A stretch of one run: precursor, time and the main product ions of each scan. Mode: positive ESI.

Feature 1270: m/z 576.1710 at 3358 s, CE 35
Product m/z    height
-----------------------------
163.873        17
163.883        14
163.908        15
180.130        17
185.040        18
187.887        14
205.840        17
238.848        16
260.096        15
271.092        18
337.153        14
350.278        17
395.099        55
403.302        16
403.440        14
494.827        18
502.073        23
502.285        49
525.890        21
526.198        100
532.999        19
533.370        20

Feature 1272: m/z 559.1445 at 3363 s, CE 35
Product m/z    height
-----------------------------
148.902        18
148.913        18
156.855        20
156.891        27
176.993        19
200.765        19
256.845        19
256.904        20
260.075        19
357.270        23
357.325        19
357.406        22
371.850        19
378.685        20
405.723        33
405.821        20
409.240        55
441.980        43
480.408        46
525.820        18
526.161        100
526.217        88

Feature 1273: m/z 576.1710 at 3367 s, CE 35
Product m/z    height
-----------------------------
395.098        100
396.101        38
559.147        7

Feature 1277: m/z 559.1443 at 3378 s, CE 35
Product m/z    height
-----------------------------
148.848        16
148.863        10
158.043        10
208.224        15
225.009        23
271.152        24
282.107        11
308.927        14
315.724        34
334.862        31
373.949        10
377.440        14
377.739        14
437.367        14
437.422        11
461.481        27
502.287        30
502.397        16
526.204        100

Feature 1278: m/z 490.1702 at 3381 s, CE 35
Product m/z    height
-----------------------------
127.172        35
149.195        41
163.914        48
167.158        35
167.164        34
181.792        30
243.905        43
251.993        29
287.235        40
287.339        37
289.782        36
315.726        83
337.735        52
337.779        30
396.037        33
396.092        38
407.483        29
409.276        100
425.010        96
435.305        30
480.245        31
480.331        40

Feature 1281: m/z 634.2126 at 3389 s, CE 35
Product m/z    height
-----------------------------
225.273        39
414.761        29
414.813        33
438.940        40
449.248        33
449.320        46
449.417        37
449.479        31
476.677        36
480.412        92
502.255        68
502.274        62
511.740        36
573.542        32
573.861        31
581.544        100
584.827        65

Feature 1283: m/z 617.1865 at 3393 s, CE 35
Product m/z    height
-----------------------------
156.119        27
167.806        21
178.217        22
212.750        28
238.802        25
290.718        23
290.797        38
334.857        77
396.064        22
409.154        22
409.178        19
409.272        94
480.094        23
502.288        100
519.913        21
526.324        20
552.414        26
553.478        20
568.040        31
587.333        29

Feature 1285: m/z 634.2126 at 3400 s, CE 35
Product m/z    height
-----------------------------
178.974        24
198.239        35
260.829        35
283.960        20
315.716        54
334.851        37
372.127        27
409.256        100
424.679        24
425.361        21
425.407        31
425.697        30
432.871        24
432.972        30
468.243        23
545.222        22
545.294        28
625.747        37

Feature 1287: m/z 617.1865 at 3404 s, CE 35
Product m/z    height
-----------------------------
176.199        32
176.214        33
213.067        54
222.219        33
251.139        49
298.367        35
307.238        36
307.264        44
340.850        35
340.887        40
405.189        36
441.867        46
441.955        38
442.002        72
465.377        79
502.281        100
560.348        33
572.861        32
573.167        40
581.259        32

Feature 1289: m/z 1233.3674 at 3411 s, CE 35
Product m/z    height
-----------------------------
409.271        88
413.701        43
480.239        33
480.500        37
480.528        35
502.291        58
555.325        48
635.867        45
636.157        39
668.517        82
744.320        35
744.669        36
788.974        43
789.296        100
805.937        69
1082.038       39
1083.047       33
1117.852       32
1118.558       51
1129.755       40
1219.108       32
1220.934       39

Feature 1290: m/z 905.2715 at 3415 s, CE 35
Product m/z    height
-----------------------------
315.714        100
334.846        96
343.033        47
381.121        55
383.820        44
383.908        54
401.180        86
424.998        98
437.435        58
441.997        99
452.779        46
460.414        68
468.479        70
468.669        49
473.266        44
495.422        55
514.742        49
515.070        46
680.177        54
879.088        46
879.328        61
879.879        55

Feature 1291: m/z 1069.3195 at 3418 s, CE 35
Product m/z    height
-----------------------------
380.041        62
381.095        83
424.042        76
424.160        69
424.270        71
438.056        69
526.081        68
526.381        62
613.963        100
690.242        68
735.043        70

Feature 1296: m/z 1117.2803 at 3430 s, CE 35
Product m/z    height
-----------------------------
334.853        91
336.117        33
445.063        40
480.392        32
522.481        27
522.787        31
536.377        32
543.759        39
543.814        36
567.722        31
581.140        31
581.709        35
613.698        33
690.881        44
699.014        66
736.081        42
765.637        42
766.005        30
766.262        38
789.278        100
990.430        39
1011.450       38

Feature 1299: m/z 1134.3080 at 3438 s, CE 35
Product m/z    height
-----------------------------
305.678        41
368.652        56
368.937        38
368.960        39
399.950        41
417.366        41
441.979        78
442.015        70
480.251        46
505.588        45
615.821        56
637.178        60
697.565        50
819.740        100
849.492        39
1046.443       38
1046.952       44
1113.629       78
1113.902       57

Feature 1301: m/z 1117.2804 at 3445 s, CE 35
Product m/z    height
-----------------------------
334.856        46
392.941        19
409.265        69
428.915        16
458.793        23
465.720        19
472.496        18
492.227        16
552.509        100
569.851        16
633.892        29
638.255        16
656.069        16
656.155        16
656.336        16
722.205        21
789.006        35
789.288        44
940.272        24
940.744        19
1089.433       16
1104.996       74

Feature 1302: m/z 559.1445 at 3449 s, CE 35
Product m/z    height
-----------------------------
192.112        35
192.159        34
252.222        49
324.290        35
324.326        26
329.722        46
334.856        74
339.389        36
407.314        31
409.269        100
444.052        29

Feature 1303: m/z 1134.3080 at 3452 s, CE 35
Product m/z    height
-----------------------------
310.800        35
409.268        100
475.988        36
476.304        32
502.277        71
502.524        30
502.907        23
525.930        29
526.213        68
736.804        26
976.107        28
976.273        29
977.306        29
1064.455       26
1064.734       23
1103.994       25
1104.629       25
1104.994       94
1114.075       26
1114.769       28
1115.149       26
1127.242       53

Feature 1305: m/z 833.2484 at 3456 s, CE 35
Product m/z    height
-----------------------------
271.060        44
409.266        4
519.114        100
585.198        11

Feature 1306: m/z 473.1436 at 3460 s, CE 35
Product m/z    height
-----------------------------
149.040        23
155.112        24
175.916        22
175.928        31
190.811        29
215.806        24
215.814        23
225.072        28
250.991        26
255.990        35
280.287        28
376.786        36
380.898        23
401.660        30
422.855        22
422.908        26
425.012        52
441.506        27
442.019        100
442.689        55
451.073        28
451.119        22

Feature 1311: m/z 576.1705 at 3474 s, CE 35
Product m/z    height
-----------------------------
325.082        10
334.867        16
349.661        15
351.335        7
351.368        6
390.701        8
394.966        7
395.097        100
409.294        9
419.932        8
442.021        29
465.810        14
526.027        8
541.587        8
550.978        7
551.150        7

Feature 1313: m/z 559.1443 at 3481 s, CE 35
Product m/z    height
-----------------------------
141.946        51
193.043        35
214.065        46
248.762        34
277.144        44
334.854        37
334.874        93
381.040        40
401.123        68
402.868        37
409.278        93
415.403        41
415.444        37
480.305        41
484.882        34
484.984        47
510.904        35
510.972        41
511.392        37
526.233        100
546.060        57
546.344        45

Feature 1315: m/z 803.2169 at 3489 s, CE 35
Product m/z    height
-----------------------------
240.958        39
301.069        72
334.843        46
393.362        61
409.135        40
409.248        37
409.278        44
424.267        38
425.018        45
431.726        58
441.990        75
442.016        53
460.544        39
471.544        43
502.267        73
517.174        77
531.579        37
531.843        37
552.486        56
581.610        100
613.870        76
638.796        36

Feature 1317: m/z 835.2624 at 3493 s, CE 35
Product m/z    height
-----------------------------
271.060        43
433.115        6
519.114        100
587.211        7

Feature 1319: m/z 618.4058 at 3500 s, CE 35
Product m/z    height
-----------------------------
211.001        21
211.007        30
214.101        44
253.207        34
296.971        24
334.878        68
400.986        28
403.783        28
404.321        29
404.371        23
442.037        62
442.100        24
454.195        63
455.205        65
471.799        21
535.390        24
535.481        26
535.955        26
559.685        21
581.494        22
601.383        100
614.024        21

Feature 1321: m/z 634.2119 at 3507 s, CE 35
Product m/z    height
-----------------------------
166.796        15
204.096        29
263.226        15
271.209        19
271.242        22
305.888        16
324.859        16
334.871        37
354.299        14
355.433        14
397.815        21
409.285        58
414.423        16
414.825        18
442.025        51
453.144        19
475.700        21
526.063        14
581.613        100
586.727        16
613.660        15
614.006        17

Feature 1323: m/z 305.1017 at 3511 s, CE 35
Product m/z    height
-----------------------------
203.034        100
305.102        11

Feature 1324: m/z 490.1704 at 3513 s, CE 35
Product m/z    height
-----------------------------
204.138        27
214.175        43
221.088        28
228.177        28
250.910        37
250.939        26
279.830        24
299.177        31
315.734        68
319.007        26
334.871        100
349.659        25
349.793        33
408.171        28
408.269        26
409.289        64
410.911        24
418.389        27
460.737        27
460.915        25
476.500        37
480.485        62

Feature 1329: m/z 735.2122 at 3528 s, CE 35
Product m/z    height
-----------------------------
271.059        75
272.063        29
433.112        8
475.122        5
487.159        8
519.112        100
520.115        44
521.117        4
649.212        12
650.214        6

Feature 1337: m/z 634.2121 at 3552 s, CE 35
Product m/z    height
-----------------------------
177.983        11
198.137        12
204.166        11
227.000        13
284.087        13
300.273        21
311.003        12
355.302        12
409.269        38
410.324        14
410.716        12
441.991        16
442.023        25
466.353        13
478.568        11
502.224        13
502.287        34
502.349        13
526.179        29
581.426        12
581.590        100
598.189        12

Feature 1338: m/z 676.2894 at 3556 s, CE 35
Product m/z    height
-----------------------------
196.040        10
211.237        12
242.085        11
322.685        10
394.661        23
396.437        21
400.016        14
436.411        12
443.081        15
443.283        13
490.115        12
490.305        11
511.225        49
511.278        16
529.097        12
529.238        100
530.242        71
547.249        82
547.467        15
581.592        38
585.410        12
624.640        10

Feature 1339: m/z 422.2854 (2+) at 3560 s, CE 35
Product m/z    height
-----------------------------
136.433        19
152.974        28
161.105        17
186.101        17
251.150        21
269.853        21
287.140        48
288.144        27
356.446        19
363.549        20
433.683        25
441.544        18
441.584        16
446.299        35
490.324        96
490.384        16
502.267        45
525.987        23
534.347        100
552.663        19
578.377        88
581.609        46

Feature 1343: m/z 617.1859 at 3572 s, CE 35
Product m/z    height
-----------------------------
191.106        14
226.090        22
226.098        16
454.743        15
465.708        14
467.679        15
549.360        20
571.041        15
581.618        100

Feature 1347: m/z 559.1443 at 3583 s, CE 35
Product m/z    height
-----------------------------
146.183        29
161.185        24
162.919        24
188.152        28
207.028        34
214.892        29
223.023        23
223.035        25
306.950        52
365.148        27
365.233        28
395.006        23
395.099        64
409.120        24
409.274        90
417.784        21
418.010        25
421.231        28
421.344        23
442.013        100
458.133        28

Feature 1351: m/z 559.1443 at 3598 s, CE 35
Product m/z    height
-----------------------------
186.818        28
186.825        27
200.793        47
209.083        26
252.886        27
287.128        30
324.051        25
324.085        28
324.132        23
364.427        26
367.230        22
409.197        30
409.281        100
460.258        26
460.303        35
461.316        37
462.117        26
477.699        29
502.207        22
502.293        83
507.473        26
507.514        25

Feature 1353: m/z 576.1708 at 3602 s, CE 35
Product m/z    height
-----------------------------
171.826        28
266.910        25
272.774        27
272.794        32
289.910        22
289.973        33
334.856        50
356.229        24
389.867        40
389.925        26
395.096        100
400.282        28
400.356        29
409.269        53
414.751        30
444.137        27
444.181        34
444.232        29
493.465        30
502.282        84
507.753        27
552.225        27

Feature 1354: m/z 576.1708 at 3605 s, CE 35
Product m/z    height
-----------------------------
149.854        25
153.922        30
175.106        21
189.817        22
194.019        36
256.004        31
334.795        45
394.979        21
395.098        93
409.105        28
409.267        100
420.040        22
425.002        54
441.724        30
442.008        90
460.430        42
469.834        24
489.028        31
502.278        78
552.620        21
554.036        38
561.594        21

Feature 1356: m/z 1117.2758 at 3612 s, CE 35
Product m/z    height
-----------------------------
327.992        16
334.856        27
502.290        36
520.451        15
520.580        14
520.703        15
525.953        18
581.514        22
581.594        100
589.220        28
649.711        21
649.884        22
649.994        33
700.916        22
726.026        14
850.001        42
891.324        14
891.760        19
910.934        19
911.303        13
920.869        45
1114.441       35

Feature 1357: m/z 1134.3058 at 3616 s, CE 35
Product m/z    height
-----------------------------
334.854        74
372.668        18
382.840        21
382.860        20
414.132        21
442.007        80
457.293        18
457.376        23
480.157        18
502.280        69
510.971        29
511.246        35
581.583        95
581.720        19
729.261        22
736.669        76
750.217        42
850.004        100
892.943        20
893.534        20
893.625        21
1004.542       64

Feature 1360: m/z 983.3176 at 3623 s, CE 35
Product m/z    height
-----------------------------
301.902        18
302.806        18
315.713        22
331.094        34
340.296        24
340.398        22
409.261        45
436.022        21
455.046        19
486.197        23
502.289        44
516.987        22
519.116        69
526.120        22
570.850        25
580.950        20
581.581        100
644.465        23
736.669        75
789.284        45
789.627        24
850.013        59

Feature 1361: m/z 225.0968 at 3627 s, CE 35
Product m/z    height
-----------------------------
99.060         17
99.071         17
123.904        18
133.861        19
165.090        42
169.031        19
169.041        16
169.057        19
173.103        15
183.953        16
183.962        41
183.968        21
187.941        24
200.249        16
200.850        15
203.823        21
203.845        26
207.066        38
207.101        67
207.127        15
207.138        60
209.029        100

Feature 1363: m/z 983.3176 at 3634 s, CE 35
Product m/z    height
-----------------------------
363.202        16
409.262        53
425.003        27
438.522        14
438.769        13
438.808        13
457.020        14
457.262        15
480.546        22
489.013        15
502.276        33
581.578        100
613.885        88
622.265        14
690.921        16
789.280        34
849.631        14
849.987        54

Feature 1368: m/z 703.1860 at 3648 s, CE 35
Product m/z    height
-----------------------------
222.260        18
246.939        19
247.011        17
280.965        24
315.712        20
409.249        58
441.990        79
459.689        21
478.742        26
479.991        18
491.051        19
491.103        92
526.080        20
535.612        20
550.155        37
554.945        20
554.987        19
572.355        42
581.564        83
610.494        33
613.651        18
613.871        100

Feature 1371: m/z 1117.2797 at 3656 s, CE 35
Product m/z    height
-----------------------------
409.254        58
441.995        80
446.474        32
457.357        24
496.550        20
502.260        50
544.612        22
552.386        33
581.559        84
593.873        23
609.731        23
689.664        21
726.074        27
736.648        100
742.117        25
754.915        20
789.003        25
789.259        30
849.975        63
955.414        21
1049.351       23
1104.568       26

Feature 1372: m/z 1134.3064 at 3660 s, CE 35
Product m/z    height
-----------------------------
334.851        35
409.261        53
409.328        15
441.831        15
442.005        74
480.147        15
581.579        100
581.645        14
613.971        17
623.001        15
623.202        19
649.698        23
649.870        20
650.190        20
690.622        80
690.729        19
701.404        17
701.735        19
701.992        21
869.099        16
869.314        24

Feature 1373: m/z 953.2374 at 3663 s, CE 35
Product m/z    height
-----------------------------
267.900        14
334.993        22
337.094        17
337.157        21
425.015        41
462.810        35
500.689        21
500.765        14
500.812        13
581.594        100
586.250        15
614.147        16
690.635        87
697.014        17
697.303        15
736.853        14
753.631        14
754.625        14
850.020        43
905.363        13

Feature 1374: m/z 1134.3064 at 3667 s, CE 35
Product m/z    height
-----------------------------
334.845        35
343.234        25
356.442        38
381.020        22
441.996        61
502.274        41
538.213        21
572.471        21
581.556        61
631.915        20
646.732        18
648.756        19
648.982        24
651.563        18
651.879        19
690.613        100
707.078        38
745.392        22
769.793        18
769.904        19
871.225        34
871.447        23

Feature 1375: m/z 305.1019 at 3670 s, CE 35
Product m/z    height
-----------------------------
203.034        100

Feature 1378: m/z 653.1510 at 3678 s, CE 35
Product m/z    height
-----------------------------
267.213        6
271.061        56
272.064        49
273.066        18
334.860        18
423.048        6
423.144        8
427.505        6
442.011        25
461.066        5
461.170        6
461.407        7
519.112        21
519.917        6
520.117        100
521.119        58
521.588        6
526.266        6
581.585        29
613.765        6
631.868        6
649.634        6

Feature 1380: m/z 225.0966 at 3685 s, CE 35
Product m/z    height
-----------------------------
58.979         39
76.059         45
76.999         36
102.939        33
102.946        44
118.037        41
123.114        56
136.820        32
144.040        36
144.053        39
173.806        44
173.843        40
182.909        33
182.916        41
187.074        35
187.089        41
193.876        38
193.902        35
207.136        77
209.030        100
215.120        40
215.130        33

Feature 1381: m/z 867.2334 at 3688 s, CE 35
Product m/z    height
-----------------------------
276.260        75
277.723        46
289.320        40
299.193        41
312.027        41
363.671        59
394.657        65
407.344        34
424.881        36
425.015        64
460.302        35
460.430        100
463.212        54
463.264        41
501.209        36
501.358        46
501.500        39
600.964        83
613.603        44
667.320        53
667.425        38
667.539        39

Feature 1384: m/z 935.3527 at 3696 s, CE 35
Product m/z    height
-----------------------------
268.903        5
271.060        50
315.717        7
409.262        13
442.006        12
460.422        14
502.278        11
504.281        5
518.664        5
519.114        100
581.239        6
581.582        38
619.428        9
639.792        5
669.286        12
690.624        23
717.945        7
736.682        7
849.988        18
917.334        26
919.136        6
919.763        6

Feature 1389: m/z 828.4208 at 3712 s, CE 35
Product m/z    height
-----------------------------
284.739        26
315.726        39
334.859        62
354.806        18
409.270        37
429.095        26
441.808        19
442.012        73
458.249        21
469.283        18
469.308        17
509.429        20
509.920        18
552.406        17
635.626        25
646.156        33
649.651        18
649.860        19
664.160        21
725.738        22
736.676        100
736.808        25

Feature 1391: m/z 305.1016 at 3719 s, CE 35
Product m/z    height
-----------------------------
203.034        100

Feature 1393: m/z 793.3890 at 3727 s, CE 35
Product m/z    height
-----------------------------
214.080        14
249.133        13
273.333        14
286.334        13
306.366        18
315.733        16
334.862        45
366.068        12
374.706        27
382.246        13
390.984        26
401.291        15
423.656        14
424.978        17
425.027        24
433.264        19
442.015        48
526.187        14
581.531        14
581.595        100
640.073        21
698.903        18

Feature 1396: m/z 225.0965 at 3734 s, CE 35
Product m/z    height
-----------------------------
50.937         14
61.979         11
70.094         21
72.012         14
82.897         12
90.956         22
93.943         11
95.088         15
99.856         15
101.970        12
108.056        21
115.873        12
119.905        11
126.147        17
126.159        12
161.143        21
169.006        13
183.962        49
207.066        42
207.102        38
207.138        36
209.029        100

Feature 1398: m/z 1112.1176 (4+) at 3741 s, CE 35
Product m/z    height
-----------------------------
348.439        26
359.556        26
418.537        35
581.564        100
588.279        26
612.850        25
645.535        25
649.947        24
706.995        23
816.781        30
1010.862       23
1012.300       27
1012.944       23
1518.356       73
1518.845       47
1541.351       68
1957.673       24
1958.537       27
1961.021       31
1963.494       28
1965.100       37
1966.193       30

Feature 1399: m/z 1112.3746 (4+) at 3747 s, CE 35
Product m/z    height
-----------------------------
315.726        34
396.411        23
442.004        59
561.712        31
581.573        100
628.954        24
648.342        28
670.999        29
704.894        55
849.989        50
876.473        25
1155.989       23
1157.085       25
1431.009       32
1518.385       93
1518.884       78
1557.378       33
1690.095       31
1694.240       22
1988.245       70
1990.029       24
1995.485       41

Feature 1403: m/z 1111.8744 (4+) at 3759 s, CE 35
Product m/z    height
-----------------------------
306.946        26
314.585        16
334.848        31
441.998        29
460.695        16
502.269        35
581.467        16
581.573        100
584.429        14
642.318        16
736.655        75
789.267        31
850.002        17
1147.947       14
1236.025       13
1239.670       15
1731.641       19
1732.822       18
1769.236       20
1771.556       18
1988.419       24
1991.696       20

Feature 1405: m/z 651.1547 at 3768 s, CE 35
Product m/z    height
-----------------------------
255.728        5
271.061        96
272.064        40
433.113        9
441.983        11
474.879        4
475.123        8
475.233        4
519.114        100
520.118        80
565.157        11
566.160        9
581.554        14

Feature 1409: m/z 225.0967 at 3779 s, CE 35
Product m/z    height
-----------------------------
52.979         19
73.016         16
73.018         16
85.956         19
102.894        16
102.896        19
106.091        14
106.108        17
108.048        14
113.078        30
123.150        16
123.155        20
185.234        24
187.067        14
187.078        16
187.102        15
187.118        22
200.916        22
200.938        17
207.067        41
207.101        34
209.029        100

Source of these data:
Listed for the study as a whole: Petroselinum crispum, blank sample
Acquired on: LTQ-FT (Thermo Fisher Scientific)
Sample: cultivar: Paramount; tissue: shoot; organism: Petroselinum crispum; treatment: greenhouse grown
Title: LC-MS analysis of parsley
